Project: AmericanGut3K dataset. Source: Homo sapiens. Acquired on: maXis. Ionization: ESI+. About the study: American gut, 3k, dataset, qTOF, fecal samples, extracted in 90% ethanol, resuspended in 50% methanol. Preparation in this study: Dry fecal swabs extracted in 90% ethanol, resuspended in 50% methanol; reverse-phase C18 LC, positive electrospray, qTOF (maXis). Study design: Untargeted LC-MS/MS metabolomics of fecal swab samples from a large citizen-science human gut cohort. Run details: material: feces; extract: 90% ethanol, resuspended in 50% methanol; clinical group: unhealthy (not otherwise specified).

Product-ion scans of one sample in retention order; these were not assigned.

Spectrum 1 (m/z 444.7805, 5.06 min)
89.0606 -> I=13
127.1117 -> I=9
131.0672 -> I=2
133.0913 -> I=7
140.0504 -> I=2
145.0123 -> I=2
166.0940 -> I=4
171.1384 -> I=100
172.1411 -> I=13
173.1453 -> I=2
174.0747 -> I=4
175.0634 -> I=2
177.1080 -> I=5
188.1093 -> I=3
221.1424 -> I=3
251.1468 -> I=2
262.1221 -> I=3
265.1687 -> I=2
276.1627 -> I=4
277.1641 -> I=2
302.2072 -> I=3
373.2131 -> I=2
429.1180 -> I=4
436.2632 -> I=3
436.7618 -> I=3
443.2058 -> I=2

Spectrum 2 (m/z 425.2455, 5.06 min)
80.0565 -> I=2
87.0469 -> I=5
89.0601 -> I=17
123.1170 -> I=2
127.1109 -> I=3
133.0862 -> I=10
135.1180 -> I=2
146.0382 -> I=2
171.1379 -> I=82
172.1427 -> I=10
173.1366 -> I=2
176.0746 -> I=3
177.1135 -> I=6
207.1260 -> I=2
244.1891 -> I=2
254.1366 -> I=2
263.1517 -> I=2
320.2591 -> I=2
422.7386 -> I=5
423.1998 -> I=7
425.2461 -> I=100

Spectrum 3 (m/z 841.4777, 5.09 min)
85.0647 -> I=4
95.0506 -> I=5
133.0908 -> I=7
145.0582 -> I=7
171.1507 -> I=7
173.1003 -> I=9
173.9942 -> I=5
244.1022 -> I=4
251.0850 -> I=4
265.2633 -> I=4
309.2734 -> I=6
323.2508 -> I=4
358.1603 -> I=5
369.0143 -> I=5
389.2248 -> I=4
495.2418 -> I=6
519.3317 -> I=4
522.2035 -> I=6
534.2989 -> I=7
547.3512 -> I=4
576.2258 -> I=5
717.3757 -> I=5
723.3416 -> I=6
745.5000 -> I=10
746.5232 -> I=4
747.0701 -> I=4
778.3091 -> I=4
783.2834 -> I=5
783.4676 -> I=5
785.4262 -> I=4
795.4254 -> I=4
833.4086 -> I=4
837.5316 -> I=10
838.2709 -> I=5
839.4689 -> I=5
841.4810 -> I=100

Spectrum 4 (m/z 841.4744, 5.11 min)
89.0606 -> I=9
99.0817 -> I=8
156.9959 -> I=8
161.0990 -> I=8
171.1419 -> I=9
191.1546 -> I=9
199.1295 -> I=18
215.1278 -> I=11
236.1530 -> I=8
269.1419 -> I=13
273.2704 -> I=12
309.2762 -> I=8
323.2596 -> I=12
372.2291 -> I=10
383.1504 -> I=12
415.1496 -> I=8
530.2283 -> I=9
543.2553 -> I=9
558.3085 -> I=8
577.3195 -> I=8
622.8676 -> I=8
640.2411 -> I=10
645.3419 -> I=8
698.3657 -> I=8
700.3868 -> I=11
740.0941 -> I=9
745.5208 -> I=14
764.5170 -> I=10
781.3112 -> I=11
822.4213 -> I=10
837.4691 -> I=11
837.5217 -> I=8
837.9536 -> I=10
839.3753 -> I=9
839.5095 -> I=15
841.4781 -> I=100

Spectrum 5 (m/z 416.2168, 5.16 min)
107.0876 -> I=3
111.0474 -> I=2
119.0863 -> I=100
120.0886 -> I=13
135.0797 -> I=12
136.0830 -> I=3
281.1435 -> I=3
416.2132 -> I=2

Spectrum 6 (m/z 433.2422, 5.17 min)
87.0436 -> I=3
107.0875 -> I=12
111.0458 -> I=3
117.0592 -> I=2
119.0862 -> I=100
120.0906 -> I=9
129.0604 -> I=4
133.0658 -> I=4
135.0821 -> I=31
136.0836 -> I=5
147.0625 -> I=5
151.0601 -> I=2
191.1043 -> I=3
215.1159 -> I=2
258.9945 -> I=3
277.0100 -> I=2
281.1360 -> I=18
281.2033 -> I=2
282.1476 -> I=4
379.1401 -> I=2
379.1875 -> I=2
405.1662 -> I=13
415.2140 -> I=29
415.9225 -> I=2
416.2163 -> I=14
423.1680 -> I=6
424.1754 -> I=2
428.1729 -> I=3
430.1252 -> I=2

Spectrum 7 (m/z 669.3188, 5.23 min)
89.0585 -> I=15
115.0794 -> I=6
117.0910 -> I=4
124.0829 -> I=6
176.1116 -> I=4
178.1117 -> I=5
207.0075 -> I=5
221.1459 -> I=5
239.1153 -> I=6
245.1466 -> I=5
254.1578 -> I=4
262.1295 -> I=5
268.8823 -> I=4
285.2214 -> I=4
306.6975 -> I=5
337.1971 -> I=6
357.1470 -> I=100
358.1504 -> I=7
359.1466 -> I=11
359.2534 -> I=5
375.1533 -> I=6
398.1712 -> I=5
436.7723 -> I=4
489.3467 -> I=16
526.1297 -> I=4
571.3694 -> I=5
583.3625 -> I=5
589.3574 -> I=5
611.3104 -> I=5
637.3801 -> I=10
646.0439 -> I=6
660.4045 -> I=4
662.6129 -> I=6
665.3655 -> I=6
666.3843 -> I=11
667.2779 -> I=5

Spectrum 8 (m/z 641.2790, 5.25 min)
79.0555 -> I=5
107.0890 -> I=5
131.0876 -> I=5
133.0857 -> I=6
143.0192 -> I=5
143.0889 -> I=9
149.0965 -> I=8
157.1012 -> I=5
159.1145 -> I=5
167.0770 -> I=8
175.1182 -> I=4
188.1047 -> I=5
199.1469 -> I=15
253.2186 -> I=12
255.1766 -> I=5
262.1263 -> I=5
323.2400 -> I=14
341.1635 -> I=8
342.1751 -> I=5
345.2040 -> I=8
390.2090 -> I=4
401.1915 -> I=12
421.7523 -> I=5
459.2279 -> I=6
489.9674 -> I=4
521.2435 -> I=11
579.2738 -> I=18
581.2485 -> I=30
582.2519 -> I=14
583.2490 -> I=5
583.3491 -> I=5
603.4149 -> I=6
625.2905 -> I=5
638.2874 -> I=5
639.3030 -> I=35
641.2811 -> I=100

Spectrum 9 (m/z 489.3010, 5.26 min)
79.0537 -> I=10
96.0586 -> I=9
109.0641 -> I=7
113.0622 -> I=7
133.1046 -> I=12
142.0724 -> I=6
153.0431 -> I=6
165.1231 -> I=11
173.1310 -> I=11
175.1506 -> I=14
177.1099 -> I=6
183.1168 -> I=6
189.1634 -> I=8
191.0978 -> I=6
202.0795 -> I=10
217.1074 -> I=6
231.1680 -> I=16
249.1789 -> I=6
277.2295 -> I=6
283.1165 -> I=6
284.1288 -> I=6
295.2249 -> I=8
336.7206 -> I=6
351.0312 -> I=7
355.2195 -> I=10
383.0974 -> I=13
385.1254 -> I=15
415.2682 -> I=11
421.1328 -> I=22
426.1428 -> I=32
427.1384 -> I=8
444.1565 -> I=28
449.1560 -> I=9
486.2629 -> I=6
487.3269 -> I=12
489.3021 -> I=100

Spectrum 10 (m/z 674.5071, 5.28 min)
89.0584 -> I=15
111.0395 -> I=15
117.0913 -> I=31
129.0683 -> I=23
142.0811 -> I=17
162.0217 -> I=18
163.1001 -> I=17
171.1398 -> I=20
175.1087 -> I=15
175.1356 -> I=32
179.9953 -> I=20
185.9962 -> I=20
195.1159 -> I=15
197.1345 -> I=17
201.1295 -> I=17
267.1274 -> I=15
278.1014 -> I=20
303.2862 -> I=26
318.0589 -> I=16
349.1774 -> I=20
355.1790 -> I=16
355.2625 -> I=15
357.1514 -> I=38
406.1716 -> I=17
445.2923 -> I=17
482.2611 -> I=15
539.1764 -> I=15
541.9762 -> I=15
554.3370 -> I=16
583.5967 -> I=18
586.3016 -> I=24
588.8389 -> I=17
630.9662 -> I=16
657.4716 -> I=30
672.3896 -> I=18
674.5032 -> I=100

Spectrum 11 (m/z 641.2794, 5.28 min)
106.0757 -> I=6
113.1245 -> I=8
117.0675 -> I=9
119.0847 -> I=8
135.1156 -> I=6
137.0980 -> I=6
147.1208 -> I=9
155.0842 -> I=9
185.1548 -> I=14
188.1075 -> I=6
199.1483 -> I=20
257.1900 -> I=12
259.1693 -> I=10
303.1119 -> I=7
317.2028 -> I=7
323.2577 -> I=7
327.2058 -> I=6
339.1985 -> I=7
341.1766 -> I=12
345.2020 -> I=8
393.2271 -> I=9
417.1254 -> I=7
437.2421 -> I=6
459.2523 -> I=8
460.2314 -> I=7
497.3303 -> I=7
519.2609 -> I=8
521.2277 -> I=18
522.2389 -> I=12
579.2737 -> I=24
581.2570 -> I=32
582.2528 -> I=15
597.3629 -> I=7
623.4303 -> I=7
639.2993 -> I=100
641.2781 -> I=99

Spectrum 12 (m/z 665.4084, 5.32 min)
116.0601 -> I=8
159.1047 -> I=7
173.1240 -> I=6
186.1558 -> I=6
192.0881 -> I=9
199.1661 -> I=13
221.0609 -> I=6
221.1451 -> I=8
256.9577 -> I=7
261.1364 -> I=10
265.1636 -> I=9
275.1205 -> I=6
279.1919 -> I=6
335.1667 -> I=16
350.3661 -> I=7
357.1440 -> I=84
358.1569 -> I=9
402.1559 -> I=7
402.2986 -> I=7
507.2892 -> I=6
549.3276 -> I=8
562.3711 -> I=8
586.9808 -> I=9
587.2210 -> I=6
644.4711 -> I=7
661.4074 -> I=13
661.4640 -> I=9
661.6972 -> I=7
662.3621 -> I=14
662.4266 -> I=17
662.4908 -> I=8
663.2610 -> I=7
663.3081 -> I=8
663.3904 -> I=12
663.4285 -> I=16
665.4066 -> I=100

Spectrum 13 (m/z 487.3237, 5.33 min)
107.0855 -> I=8
115.0509 -> I=8
125.0946 -> I=7
133.1101 -> I=8
137.1289 -> I=8
168.0770 -> I=8
168.1068 -> I=8
175.1475 -> I=12
187.0146 -> I=8
195.1383 -> I=8
200.1363 -> I=9
210.0836 -> I=11
215.1874 -> I=9
247.1647 -> I=10
251.1991 -> I=8
252.1815 -> I=8
283.1167 -> I=8
301.0834 -> I=8
307.1931 -> I=11
319.0388 -> I=7
353.2452 -> I=13
359.1374 -> I=9
365.1669 -> I=9
385.1161 -> I=9
408.1455 -> I=9
413.2498 -> I=8
421.1325 -> I=19
426.1463 -> I=22
437.1872 -> I=15
444.1539 -> I=19
449.1575 -> I=11
458.1846 -> I=9
471.3333 -> I=9
473.2935 -> I=13
485.3119 -> I=15
487.3253 -> I=100

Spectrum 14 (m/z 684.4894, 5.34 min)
83.0846 -> I=8
89.0579 -> I=13
105.0686 -> I=10
115.0509 -> I=8
131.0690 -> I=9
171.1431 -> I=9
221.2211 -> I=10
250.9742 -> I=8
275.2112 -> I=8
277.8668 -> I=10
295.1739 -> I=10
304.9658 -> I=8
317.6971 -> I=9
323.2581 -> I=66
324.2640 -> I=19
336.1599 -> I=8
339.2537 -> I=12
357.0106 -> I=12
357.1463 -> I=100
371.1645 -> I=34
371.2262 -> I=10
372.1659 -> I=15
375.1541 -> I=19
524.2985 -> I=10
546.8420 -> I=8
583.6510 -> I=8
623.3066 -> I=10
631.4666 -> I=9
643.3591 -> I=8
668.4931 -> I=8
675.6620 -> I=9
681.3809 -> I=8
681.6666 -> I=10
682.2911 -> I=8
682.7519 -> I=12
684.4917 -> I=19

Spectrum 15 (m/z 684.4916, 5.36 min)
98.0806 -> I=9
132.0908 -> I=12
171.1162 -> I=10
193.1390 -> I=10
244.1755 -> I=11
253.2243 -> I=10
257.1653 -> I=9
265.1583 -> I=9
269.2203 -> I=24
279.2368 -> I=10
287.1703 -> I=10
299.2212 -> I=10
323.2636 -> I=29
335.1627 -> I=12
337.3730 -> I=10
339.2587 -> I=10
357.1491 -> I=100
358.1490 -> I=12
370.8280 -> I=10
371.1630 -> I=42
372.1649 -> I=9
373.1264 -> I=26
385.2059 -> I=9
448.2202 -> I=10
525.0778 -> I=12
584.0189 -> I=11
588.2943 -> I=11
623.3125 -> I=11
624.3187 -> I=10
631.4368 -> I=14
644.3768 -> I=16
652.9193 -> I=12
661.2201 -> I=9
661.2935 -> I=10
681.3090 -> I=9
682.7964 -> I=10

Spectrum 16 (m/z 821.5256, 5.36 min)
89.0631 -> I=13
91.0530 -> I=7
125.0611 -> I=8
136.1209 -> I=11
179.0309 -> I=10
208.1328 -> I=9
228.1514 -> I=8
235.1600 -> I=7
276.1596 -> I=7
284.1797 -> I=10
323.2596 -> I=17
324.2695 -> I=9
335.1693 -> I=10
357.1519 -> I=13
364.1839 -> I=8
371.1606 -> I=8
413.1568 -> I=7
415.3215 -> I=9
433.1986 -> I=8
435.2029 -> I=7
485.3255 -> I=13
504.2849 -> I=9
525.2922 -> I=8
529.0821 -> I=8
555.3834 -> I=10
709.7590 -> I=7
713.6473 -> I=9
715.3813 -> I=8
719.4161 -> I=9
725.4339 -> I=8
761.3180 -> I=7
811.3917 -> I=12
817.3134 -> I=7
819.3206 -> I=8
819.5042 -> I=35
821.5159 -> I=100

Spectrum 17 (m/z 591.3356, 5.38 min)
83.0836 -> I=5
85.1029 -> I=5
87.0460 -> I=6
93.0677 -> I=5
119.0882 -> I=5
131.0841 -> I=6
153.0928 -> I=4
172.1426 -> I=7
177.1158 -> I=15
181.1053 -> I=5
189.0928 -> I=4
192.1016 -> I=4
192.1391 -> I=4
207.0570 -> I=5
227.1474 -> I=5
261.1667 -> I=5
273.2022 -> I=6
353.2491 -> I=5
379.2356 -> I=5
387.2290 -> I=6
421.7232 -> I=6
438.7361 -> I=4
446.2408 -> I=4
470.2558 -> I=4
475.2255 -> I=4
498.2632 -> I=6
513.2858 -> I=5
535.2504 -> I=5
562.0781 -> I=5
572.2104 -> I=6
579.3641 -> I=7
586.1230 -> I=5
588.3365 -> I=8
588.4436 -> I=6
589.3904 -> I=5
591.3322 -> I=100

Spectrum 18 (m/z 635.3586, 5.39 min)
107.0920 -> I=15
121.0768 -> I=7
131.0857 -> I=6
133.0848 -> I=7
133.1074 -> I=7
134.0922 -> I=6
139.9196 -> I=6
169.0333 -> I=7
171.1389 -> I=11
183.0809 -> I=7
183.1484 -> I=9
203.1432 -> I=6
225.1503 -> I=8
227.2000 -> I=8
237.1271 -> I=7
272.1705 -> I=6
274.0952 -> I=6
313.1741 -> I=10
323.2584 -> I=7
327.2021 -> I=14
331.1892 -> I=8
345.2054 -> I=14
360.2724 -> I=7
389.1692 -> I=7
399.2090 -> I=7
400.2231 -> I=7
433.2283 -> I=6
437.2550 -> I=6
491.2537 -> I=8
519.2591 -> I=12
557.2919 -> I=11
560.2943 -> I=6
579.2796 -> I=8
621.0034 -> I=7
632.4133 -> I=18
635.3564 -> I=100

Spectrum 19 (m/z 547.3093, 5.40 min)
91.0530 -> I=3
128.0648 -> I=3
133.1024 -> I=3
135.1178 -> I=3
155.1422 -> I=4
158.1076 -> I=3
166.0811 -> I=4
175.1514 -> I=2
212.1348 -> I=2
219.1350 -> I=2
221.1312 -> I=3
232.9136 -> I=2
234.9620 -> I=3
264.8430 -> I=3
266.1924 -> I=3
285.1675 -> I=3
293.1671 -> I=3
327.1877 -> I=2
351.7552 -> I=3
368.2417 -> I=5
371.3017 -> I=2
383.2645 -> I=2
411.2335 -> I=3
425.2650 -> I=3
431.2486 -> I=3
433.2856 -> I=3
440.1590 -> I=3
453.3122 -> I=2
461.2774 -> I=3
494.0081 -> I=3
495.0012 -> I=3
499.3368 -> I=2
503.0872 -> I=2
544.3989 -> I=3
545.3640 -> I=2
547.3094 -> I=100

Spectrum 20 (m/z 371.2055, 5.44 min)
81.0759 -> I=2
86.0862 -> I=2
89.0613 -> I=2
91.0568 -> I=5
133.0787 -> I=3
141.1298 -> I=2
183.0531 -> I=3
201.0489 -> I=2
233.2266 -> I=2
277.1124 -> I=2
308.2570 -> I=2
311.1804 -> I=2
325.2115 -> I=2
326.2683 -> I=2
328.2031 -> I=2
338.4109 -> I=4
346.2169 -> I=3
359.0064 -> I=4
367.7707 -> I=2
369.3037 -> I=2
371.2039 -> I=100

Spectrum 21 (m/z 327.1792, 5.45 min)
85.1000 -> I=10
91.0556 -> I=13
107.0912 -> I=6
121.1019 -> I=6
131.0877 -> I=9
133.0822 -> I=9
141.0051 -> I=11
155.1451 -> I=7
159.0099 -> I=6
169.0458 -> I=8
171.0107 -> I=13
173.0118 -> I=6
174.9591 -> I=8
207.1355 -> I=7
207.1766 -> I=19
232.1782 -> I=6
267.1948 -> I=10
276.0962 -> I=6
303.1668 -> I=7
327.1773 -> I=100

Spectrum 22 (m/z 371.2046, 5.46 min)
89.0654 -> I=8
94.0324 -> I=5
109.0997 -> I=9
118.9957 -> I=5
123.1185 -> I=6
133.1021 -> I=5
171.0064 -> I=5
187.1482 -> I=5
219.1160 -> I=5
219.1768 -> I=4
223.1277 -> I=4
250.1910 -> I=11
289.2192 -> I=4
346.2061 -> I=5
347.2029 -> I=11
349.0097 -> I=10
352.2882 -> I=9
371.2013 -> I=100

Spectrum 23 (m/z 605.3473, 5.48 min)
99.0789 -> I=5
109.1034 -> I=5
119.0882 -> I=6
141.9837 -> I=5
165.1647 -> I=5
169.0829 -> I=6
175.0995 -> I=6
177.1104 -> I=5
213.1486 -> I=6
217.1536 -> I=6
225.1419 -> I=6
245.1354 -> I=5
252.1604 -> I=6
311.1761 -> I=7
327.2379 -> I=6
401.1754 -> I=5
407.2269 -> I=5
415.1862 -> I=5
420.2293 -> I=8
427.1167 -> I=10
439.2562 -> I=6
464.3101 -> I=6
468.9184 -> I=6
481.2610 -> I=7
491.4284 -> I=5
505.3217 -> I=9
543.2806 -> I=5
590.3699 -> I=5
593.3316 -> I=10
601.0485 -> I=6
601.9761 -> I=9
602.3622 -> I=9
603.2748 -> I=5
603.3335 -> I=7
603.4299 -> I=5
605.3503 -> I=100

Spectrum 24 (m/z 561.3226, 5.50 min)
83.0852 -> I=11
89.0636 -> I=8
99.0799 -> I=9
101.0634 -> I=12
117.0713 -> I=20
121.1050 -> I=9
131.0897 -> I=14
145.1033 -> I=37
146.1072 -> I=9
200.1550 -> I=8
201.1527 -> I=8
215.1316 -> I=10
222.1416 -> I=8
243.1691 -> I=12
259.1698 -> I=10
259.2067 -> I=16
261.1832 -> I=20
277.2197 -> I=9
318.2167 -> I=8
351.1926 -> I=8
363.2209 -> I=8
379.2709 -> I=11
439.2671 -> I=19
441.2564 -> I=14
444.7781 -> I=9
462.3902 -> I=9
501.2849 -> I=9
505.1135 -> I=8
508.6844 -> I=12
514.2849 -> I=8
529.3207 -> I=10
538.1629 -> I=8
543.2275 -> I=8
558.3759 -> I=15
559.7917 -> I=18
561.3231 -> I=100

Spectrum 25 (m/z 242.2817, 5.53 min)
81.0695 -> I=5
85.1017 -> I=10
95.0158 -> I=6
116.0612 -> I=6
127.0587 -> I=5
168.8755 -> I=4
181.1610 -> I=5
195.1357 -> I=5
242.2835 -> I=100

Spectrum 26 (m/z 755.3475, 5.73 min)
87.0454 -> I=12
133.0870 -> I=9
143.0886 -> I=11
177.1138 -> I=9
181.0973 -> I=10
199.1441 -> I=14
230.1565 -> I=8
245.0547 -> I=8
313.2484 -> I=8
439.2862 -> I=9
443.2906 -> I=11
455.2396 -> I=14
456.2384 -> I=9
502.8035 -> I=8
513.2825 -> I=19
515.2645 -> I=23
573.2877 -> I=9
574.3110 -> I=8
576.2933 -> I=11
633.3260 -> I=18
635.3190 -> I=9
693.3440 -> I=17
695.3250 -> I=42
696.3295 -> I=23
719.3453 -> I=8
728.2681 -> I=9
735.9568 -> I=9
738.3950 -> I=8
751.3479 -> I=14
751.4162 -> I=11
751.4976 -> I=13
752.3954 -> I=16
752.4689 -> I=10
753.3711 -> I=46
753.4921 -> I=19
755.3437 -> I=100

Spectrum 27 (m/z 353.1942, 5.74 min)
79.0376 -> I=9
81.0786 -> I=10
95.0867 -> I=33
107.0826 -> I=5
109.1006 -> I=10
133.1004 -> I=6
147.0843 -> I=5
163.1413 -> I=6
181.0439 -> I=7
210.1902 -> I=6
211.1717 -> I=9
233.1567 -> I=9
235.0904 -> I=9
235.2032 -> I=18
251.1567 -> I=9
266.2839 -> I=6
271.1865 -> I=5
275.0895 -> I=8
291.1891 -> I=8
292.0657 -> I=5
293.1761 -> I=17
294.1712 -> I=7
331.2967 -> I=7
349.3095 -> I=6
351.2126 -> I=30
351.2887 -> I=5
353.1912 -> I=100

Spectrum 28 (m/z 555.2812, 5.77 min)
87.0426 -> I=7
105.0694 -> I=7
119.0857 -> I=7
130.0816 -> I=9
133.1013 -> I=18
159.1146 -> I=11
161.0969 -> I=6
171.1352 -> I=8
177.1279 -> I=12
178.1343 -> I=6
221.1397 -> I=7
237.1589 -> I=7
241.1801 -> I=7
243.9953 -> I=6
261.1311 -> I=6
266.7768 -> I=8
272.7257 -> I=10
274.3312 -> I=9
281.2447 -> I=22
314.9594 -> I=6
344.3001 -> I=7
345.2859 -> I=9
373.2602 -> I=8
379.1749 -> I=17
394.2865 -> I=7
412.2171 -> I=6
431.3508 -> I=7
476.2319 -> I=6
493.1788 -> I=10
495.2512 -> I=9
517.3121 -> I=8
535.8696 -> I=6
553.2802 -> I=11
553.3328 -> I=8
553.3871 -> I=7
555.2869 -> I=100

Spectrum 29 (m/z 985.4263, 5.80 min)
133.1024 -> I=13
145.1001 -> I=9
147.1210 -> I=19
159.1143 -> I=12
161.1348 -> I=8
167.0923 -> I=9
174.1416 -> I=12
179.0877 -> I=17
186.1095 -> I=10
187.1539 -> I=9
188.1174 -> I=9
215.1278 -> I=9
241.9502 -> I=8
253.1886 -> I=8
303.2109 -> I=11
313.2665 -> I=14
363.2414 -> I=9
371.1652 -> I=19
372.1663 -> I=9
424.2517 -> I=9
429.1431 -> I=9
454.3003 -> I=9
476.3677 -> I=8
481.3044 -> I=8
625.8685 -> I=8
685.3493 -> I=10
867.3753 -> I=9
925.3519 -> I=13
925.4178 -> I=13
943.4670 -> I=8
945.8562 -> I=9
972.8799 -> I=8
981.4618 -> I=9
982.5109 -> I=9
983.4407 -> I=21
985.4194 -> I=100

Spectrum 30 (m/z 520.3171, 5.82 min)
109.1007 -> I=13
121.1037 -> I=12
123.1136 -> I=14
133.0862 -> I=28
133.1007 -> I=17
135.1163 -> I=18
139.1115 -> I=10
147.1129 -> I=9
161.1306 -> I=10
201.1652 -> I=24
203.1799 -> I=54
204.1840 -> I=16
205.1925 -> I=10
221.1430 -> I=12
263.2014 -> I=36
281.2104 -> I=15
323.2232 -> I=28
324.2217 -> I=11
343.2202 -> I=12
345.2069 -> I=20
382.2725 -> I=9
383.2425 -> I=50
384.2538 -> I=19
403.2476 -> I=18
438.1776 -> I=10
439.2423 -> I=13
441.2855 -> I=12
443.2627 -> I=100
444.2668 -> I=40
449.1659 -> I=15
454.1701 -> I=9
463.2643 -> I=10
517.3046 -> I=15
517.8395 -> I=9
518.3477 -> I=13
520.3223 -> I=34

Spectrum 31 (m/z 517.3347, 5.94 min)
89.0603 -> I=2
97.0966 -> I=4
102.0730 -> I=3
110.0717 -> I=2
119.0842 -> I=3
121.0666 -> I=4
139.1099 -> I=2
141.0704 -> I=5
147.1185 -> I=4
165.1255 -> I=3
178.0861 -> I=3
180.1009 -> I=3
199.1302 -> I=3
203.1814 -> I=3
221.1981 -> I=3
247.8024 -> I=3
259.2060 -> I=2
261.2141 -> I=4
262.2288 -> I=3
263.1960 -> I=3
275.2029 -> I=3
322.8604 -> I=2
383.2408 -> I=3
409.1211 -> I=3
411.1292 -> I=5
431.1583 -> I=2
449.1642 -> I=5
454.1606 -> I=2
468.2924 -> I=2
468.7942 -> I=4
472.1840 -> I=5
498.3559 -> I=3
512.1972 -> I=2
514.3538 -> I=3
515.3392 -> I=5
517.3345 -> I=100

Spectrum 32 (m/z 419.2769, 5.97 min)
89.0620 -> I=5
97.0658 -> I=4
120.0126 -> I=4
121.1008 -> I=8
135.1191 -> I=9
159.1161 -> I=5
163.0598 -> I=5
177.1685 -> I=12
178.1638 -> I=7
179.1468 -> I=5
187.9868 -> I=7
195.1013 -> I=5
196.0649 -> I=7
199.0788 -> I=5
232.0994 -> I=8
239.1801 -> I=5
257.2679 -> I=5
259.0515 -> I=5
289.2211 -> I=5
297.2288 -> I=4
299.2547 -> I=9
300.2672 -> I=4
306.1717 -> I=7
318.2455 -> I=4
341.1821 -> I=5
342.2495 -> I=5
344.2178 -> I=4
361.2031 -> I=4
399.1635 -> I=5
400.2787 -> I=3
401.2076 -> I=3
417.3300 -> I=5
419.2761 -> I=100

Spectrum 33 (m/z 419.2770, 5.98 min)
90.0088 -> I=4
107.0895 -> I=3
121.0837 -> I=5
121.1054 -> I=5
123.1227 -> I=4
137.0073 -> I=3
160.0469 -> I=3
161.1316 -> I=2
164.1580 -> I=5
175.1224 -> I=4
177.1135 -> I=4
177.1658 -> I=10
191.0934 -> I=3
221.1120 -> I=3
221.1891 -> I=4
227.2030 -> I=11
263.0140 -> I=4
312.2385 -> I=4
318.2490 -> I=3
342.2453 -> I=3
344.2243 -> I=2
357.8801 -> I=3
359.2611 -> I=3
403.2002 -> I=3
404.8271 -> I=4
415.9178 -> I=2
416.1882 -> I=4
417.1800 -> I=3
417.2123 -> I=3
417.2616 -> I=5
417.3241 -> I=3
419.2773 -> I=100

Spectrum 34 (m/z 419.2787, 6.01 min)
89.0597 -> I=3
117.0916 -> I=4
119.0848 -> I=3
123.1171 -> I=4
130.0833 -> I=3
177.0236 -> I=6
179.1798 -> I=3
191.1175 -> I=4
211.8658 -> I=3
219.1530 -> I=4
235.1696 -> I=2
248.1719 -> I=4
269.2141 -> I=3
277.0042 -> I=3
283.9958 -> I=2
299.1884 -> I=6
317.2461 -> I=5
330.0070 -> I=4
341.2318 -> I=2
344.1926 -> I=3
360.2816 -> I=4
369.9786 -> I=3
403.2464 -> I=3
416.1737 -> I=3
416.7407 -> I=3
417.1887 -> I=3
419.2773 -> I=100

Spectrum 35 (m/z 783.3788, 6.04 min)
89.0588 -> I=21
131.0847 -> I=13
133.0960 -> I=16
171.1377 -> I=22
174.1391 -> I=11
185.1391 -> I=14
199.1684 -> I=23
224.1504 -> I=11
229.1419 -> I=28
233.1285 -> I=11
423.2542 -> I=12
481.2943 -> I=13
483.2711 -> I=13
601.3306 -> I=24
602.3400 -> I=12
603.3170 -> I=11
604.3076 -> I=11
660.3651 -> I=11
661.3682 -> I=21
663.3196 -> I=22
663.3529 -> I=19
663.4386 -> I=10
721.3809 -> I=18
722.3793 -> I=18
723.3489 -> I=31
724.3835 -> I=31
732.4833 -> I=13
779.3834 -> I=23
779.4636 -> I=18
779.5057 -> I=13
780.3874 -> I=11
780.4374 -> I=13
780.5359 -> I=21
781.4077 -> I=97
781.5081 -> I=14
783.3750 -> I=100

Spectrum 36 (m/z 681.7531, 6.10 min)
87.0459 -> I=31
89.0608 -> I=63
117.0939 -> I=17
121.0676 -> I=16
126.0586 -> I=16
133.0858 -> I=100
144.0780 -> I=19
155.0992 -> I=21
165.0856 -> I=14
166.0937 -> I=15
177.1144 -> I=54
188.1019 -> I=33
221.1386 -> I=22
245.1939 -> I=15
247.2102 -> I=32
287.1448 -> I=17
291.2342 -> I=27
297.2472 -> I=31
300.1935 -> I=16
322.8808 -> I=15
352.7540 -> I=18
407.2127 -> I=21
453.2397 -> I=20
674.4210 -> I=27
674.7469 -> I=20
676.4233 -> I=22
678.4131 -> I=48
679.0757 -> I=14
679.4344 -> I=39
680.0970 -> I=39
681.7570 -> I=84

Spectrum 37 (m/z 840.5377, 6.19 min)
133.0859 -> I=2
227.2019 -> I=4
228.2055 -> I=2
639.3574 -> I=3
836.5838 -> I=2
837.4996 -> I=7
838.0051 -> I=5
838.5045 -> I=3
839.0033 -> I=1
840.5379 -> I=100

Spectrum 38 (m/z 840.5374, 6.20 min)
227.2018 -> I=4
228.2043 -> I=2
639.3574 -> I=2
836.5861 -> I=2
837.5060 -> I=2
838.0026 -> I=2
838.5065 -> I=1
840.5381 -> I=100

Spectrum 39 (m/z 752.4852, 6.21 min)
133.0864 -> I=2
177.1122 -> I=1
227.2017 -> I=2
228.2042 -> I=2
551.3036 -> I=3
749.4484 -> I=2
749.9525 -> I=2
752.4850 -> I=100

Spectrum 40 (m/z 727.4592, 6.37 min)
89.0607 -> I=2
133.0897 -> I=3
134.0948 -> I=1
145.0988 -> I=1
148.1168 -> I=1
166.0871 -> I=1
171.1311 -> I=1
173.1327 -> I=1
175.0993 -> I=1
185.1594 -> I=1
189.1603 -> I=1
199.0953 -> I=2
215.0893 -> I=1
221.1394 -> I=1
227.2004 -> I=8
273.2126 -> I=1
283.2429 -> I=2
292.2328 -> I=2
339.2711 -> I=1
403.2935 -> I=1
425.2678 -> I=2
485.2869 -> I=3
486.2908 -> I=2
545.3073 -> I=4
546.3257 -> I=2
605.3362 -> I=8
665.3524 -> I=10
666.3544 -> I=5
667.3598 -> I=2
724.3860 -> I=5
724.5162 -> I=3
724.9135 -> I=1
724.9487 -> I=1
725.2283 -> I=1
725.3731 -> I=43
727.4581 -> I=100
